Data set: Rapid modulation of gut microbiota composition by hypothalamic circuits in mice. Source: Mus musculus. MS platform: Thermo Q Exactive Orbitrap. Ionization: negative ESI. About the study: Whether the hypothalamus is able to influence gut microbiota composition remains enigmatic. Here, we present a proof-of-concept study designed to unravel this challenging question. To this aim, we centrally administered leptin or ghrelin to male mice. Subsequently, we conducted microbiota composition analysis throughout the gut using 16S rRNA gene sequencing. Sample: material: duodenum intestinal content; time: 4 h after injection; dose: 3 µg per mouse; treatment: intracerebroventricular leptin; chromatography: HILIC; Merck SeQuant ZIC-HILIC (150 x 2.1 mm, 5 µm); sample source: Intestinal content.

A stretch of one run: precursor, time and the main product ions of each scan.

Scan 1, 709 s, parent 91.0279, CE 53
#	peak_mz	norm. int.
1	52.1190	922
2	57.3432	865
3	73.0088	954
4	85.5133	1000

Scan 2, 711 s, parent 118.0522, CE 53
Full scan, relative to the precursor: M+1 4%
#	peak_mz	norm. int.
1	72.0094	267
2	74.0250	1000
3	91.9930	81
4	118.0524	277

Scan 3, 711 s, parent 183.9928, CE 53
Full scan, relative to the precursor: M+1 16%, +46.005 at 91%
#	peak_mz	norm. int.
1	68.9958	1000
2	69.9992	441
3	91.9889	156
4	91.9939	120
5	106.9485	112
6	113.9904	241
7	129.1337	110
8	161.9956	110

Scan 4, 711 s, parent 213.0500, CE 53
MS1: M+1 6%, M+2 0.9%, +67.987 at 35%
#	peak_mz	norm. int.
1	52.0178	427
2	56.0624	429
3	63.0413	439
4	91.9901	1000
5	128.0561	694
6	146.0664	988
7	168.0289	491

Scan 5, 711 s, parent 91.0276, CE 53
#	peak_mz	norm. int.
1	53.2062	729
2	57.4722	1000
3	88.6103	967
4	89.2455	872

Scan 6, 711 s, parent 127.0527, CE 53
#	peak_mz	norm. int.
1	59.0138	204
2	82.9464	472
3	91.9912	1000
4	101.1139	189

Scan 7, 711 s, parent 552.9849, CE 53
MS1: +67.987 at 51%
#	peak_mz	norm. int.
1	90.9830	514
2	91.9907	583
3	101.0716	589
4	145.0624	1000
5	234.1083	620

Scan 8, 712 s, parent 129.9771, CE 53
#	peak_mz	norm. int.
1	61.9883	1000
2	75.0638	47
3	88.0414	68

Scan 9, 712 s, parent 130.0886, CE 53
#	peak_mz	norm. int.
1	58.9279	60
2	61.9883	1000
3	88.0411	136
4	108.9142	71
5	130.0889	108

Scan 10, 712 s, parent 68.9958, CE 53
#	peak_mz	norm. int.
1	50.2146	831
2	53.8369	809
3	56.5881	797
4	60.7945	1000

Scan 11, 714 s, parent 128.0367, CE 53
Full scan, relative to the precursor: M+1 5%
#	peak_mz	norm. int.
1	50.2757	72
2	52.9213	65
3	65.9457	81
4	70.2350	71
5	128.0369	1000

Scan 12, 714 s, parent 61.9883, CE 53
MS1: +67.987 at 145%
#	peak_mz	norm. int.
1	50.9441	6
2	61.9884	1000
